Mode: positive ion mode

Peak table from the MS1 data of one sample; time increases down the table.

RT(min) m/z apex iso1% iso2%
16.48 204.087 2.2e5 - -
16.48 202.078 2.1e5 - -
16.53 145.323 1.2e6 - -
16.53 232.154 4.1e5 - -
16.53 189.980 3.9e5 - -
16.53 200.991 3.7e5 - -
16.53 214.180 3.0e5 - -
16.53 275.889 2.5e5 - -
16.53 139.988 2.1e5 - -
16.58 304.891 9.8e5 - -
16.58 266.938 4.4e5 - -
16.58 279.159 3.0e5 - -
16.58 321.894 2.9e5 - -
16.58 245.993 2.6e5 - -
16.58 306.010 1.9e5 - -
16.58 293.855 1.8e5 - -
16.64 184.985 8.5e5 - -
16.64 230.982 4.2e5 - -
16.64 288.919 3.2e5 - -
16.64 141.958 2.6e5 - -
16.69 223.988 7.2e5 - -
16.69 172.977 7.1e5 - -
16.69 186.981 6.0e5 - -
16.69 139.988 3.1e5 - -
16.69 320.874 2.7e5 - -
16.74 438.218 7.1e5 - -
16.74 145.324 3.3e5 - -
16.74 239.225 2.4e5 - -
16.74 231.978 2.3e5 - -
16.74 238.935 1.8e5 - -
16.79 245.993 7.4e5 - -
16.79 226.180 7.4e5 - -
16.79 306.892 6.5e5 - -
16.79 284.911 4.7e5 - -
16.79 167.013 3.1e5 - -
16.79 201.983 2.9e5 - -
16.79 167.982 2.4e5 - -
16.79 300.144 2.1e5 - -
16.84 184.985 1.3e6 - -
16.84 145.322 1.2e6 - -
16.84 228.268 8.1e5 - -
16.84 145.322 6.7e5 - -
16.84 226.012 5.3e5 - -
16.84 195.993 5.2e5 - -
16.84 171.993 3.1e5 - -
16.84 202.078 2.3e5 - -
16.84 145.322 1.7e5 - -
16.84 170.980 1.5e5 - -
16.90 211.004 5.3e5 - -
16.90 217.998 5.1e5 - -
16.90 197.992 4.3e5 - -
16.90 189.980 3.1e5 - -
16.90 251.185 2.9e5 - -
16.90 215.981 2.2e5 - -
16.90 185.153 2.0e5 - -
16.90 259.016 2.0e5 - -
16.90 283.263 1.7e5 - -
16.95 204.967 9.4e5 - -
16.95 186.058 2.3e5 - -
16.95 257.928 2.2e5 - -
16.95 304.014 1.6e5 - -
17.00 223.988 6.6e5 - -
17.00 224.186 4.3e5 - -
17.00 207.159 4.0e5 - -
17.00 181.978 2.0e5 - -
17.05 225.987 7.8e5 - -
17.05 201.976 5.3e5 - -
17.05 195.993 4.3e5 - -
17.05 203.983 4.2e5 - -
17.05 237.185 3.5e5 - -
17.11 186.956 1.1e6 - -
17.11 344.999 7.5e5 - -
17.11 196.017 6.8e5 - -
17.11 286.881 5.3e5 - -
17.11 389.997 4.7e5 - -
17.11 346.999 4.6e5 - -
17.11 348.970 4.2e5 - -
17.11 230.982 4.0e5 - -
17.11 158.003 3.3e5 - -
17.11 308.887 3.0e5 - -
17.11 198.017 2.5e5 - -
17.11 176.972 2.0e5 - -
17.11 191.001 1.9e5 - -
17.16 277.965 1.1e6 - -
17.16 185.008 4.7e5 - -
17.16 200.990 3.7e5 - -
17.16 171.993 2.5e5 - -
17.16 228.007 2.3e5 - -
17.16 302.896 1.9e5 - -
17.21 199.029 1.2e6 16 -
17.21 304.891 1.2e6 - -
17.21 200.996 5.3e5 - -
17.21 217.998 4.9e5 - -
17.21 156.991 3.5e5 - -
17.21 224.185 3.3e5 - -
17.21 113.964 2.6e5 - -
17.21 247.468 2.2e5 - -
17.21 249.970 1.8e5 - -
17.26 145.320 1.1e6 - -
17.32 145.320 1.2e6 - -
17.32 340.285 8.6e5 - -
17.32 185.008 4.9e5 - -
17.32 199.975 3.9e5 - -
17.32 158.003 3.0e5 - -
17.32 397.045 2.9e5 - -
17.32 180.990 2.5e5 - -
17.32 255.232 1.9e5 - -
17.32 158.986 1.3e5 - -
17.32 100.655 1.2e5 - -
17.37 266.244 9.5e5 24 -
17.37 254.949 7.3e5 - -
17.37 184.961 3.9e5 - -
17.37 321.894 3.1e5 - -
17.37 231.978 2.6e5 - -
17.42 145.320 1.0e6 - -
17.42 145.319 9.8e5 - -
17.42 145.320 7.7e5 - -
17.42 284.911 4.8e5 - -
17.42 224.012 4.8e5 - -
17.42 113.992 4.7e5 - -
17.42 224.186 4.1e5 - -
17.42 207.159 3.7e5 - -
17.42 183.988 2.8e5 - -
17.42 243.002 2.4e5 - -
17.42 228.007 1.9e5 - -
17.42 172.956 1.7e5 - -
17.42 163.060 1.6e5 - -
17.47 245.993 8.5e5 - -
17.47 154.990 8.1e5 - -
17.47 258.887 6.2e5 - -
17.47 197.992 4.3e5 - -
17.47 230.982 3.4e5 - -
17.47 393.220 3.1e5 - -
17.47 213.983 2.7e5 - -
17.47 264.004 2.3e5 - -
17.47 167.982 2.0e5 - -
17.53 171.993 3.5e5 - -
17.53 271.050 3.4e5 - -
17.53 325.937 3.2e5 - -
17.58 362.326 1.2e6 - -
17.58 195.993 6.3e5 - -
17.58 403.809 3.0e5 - -
17.58 320.874 2.8e5 - -
17.58 203.971 2.4e5 - -
17.58 180.990 1.8e5 - -
17.58 118.470 1.5e5 - -
17.63 204.967 1.3e6 - -
17.63 277.965 1.2e6 - -
17.63 217.003 7.2e5 - -
17.63 226.012 6.5e5 - -
17.63 199.975 4.8e5 - -
17.63 141.958 2.4e5 - -
17.68 186.981 6.0e5 - -
17.68 239.225 3.6e5 - -
17.68 207.985 2.9e5 - -
17.68 186.058 2.9e5 - -
17.68 316.914 2.9e5 - -
17.68 173.030 2.6e5 - -
17.68 382.869 1.9e5 - -
17.74 223.988 7.8e5 - -
17.74 325.042 4.6e5 - -
17.74 204.159 2.5e5 - -
17.74 158.002 2.4e5 - -
17.74 787.678 2.3e5 - -
17.74 301.888 2.2e5 - -
17.74 183.010 2.0e5 - -
17.74 195.912 1.6e5 - -
17.79 357.068 5.2e5 - -
17.79 113.992 4.8e5 - -
17.79 211.004 3.4e5 - -
17.79 171.993 2.8e5 - -
17.79 198.185 2.7e5 - -
17.79 300.921 2.4e5 - -
17.84 225.987 7.8e5 - -
17.84 426.306 7.3e5 - -
17.84 306.892 6.1e5 - -
17.84 204.159 5.3e5 - -
17.84 228.195 4.7e5 - -
17.84 187.960 3.4e5 - -
17.84 216.967 2.6e5 - -
17.84 189.980 2.5e5 - -
17.89 187.133 6.2e5 - -
17.89 262.987 3.4e5 - -
17.89 197.992 3.1e5 - -
17.89 187.133 2.4e5 - -
17.89 332.893 2.2e5 - -
17.95 204.967 9.5e5 - -
17.95 245.993 7.9e5 - -
17.95 284.911 5.5e5 - -
17.95 246.170 5.0e5 - -
17.95 203.971 3.3e5 - -
17.95 249.957 2.4e5 - -
17.95 257.928 2.0e5 - -
18.00 199.987 1.2e6 - -
18.00 172.977 6.2e5 - -
18.00 167.013 3.7e5 - -
18.00 271.188 3.0e5 - -
18.00 158.986 1.9e5 - -
18.05 249.206 9.1e5 - -
18.05 197.992 3.7e5 - -
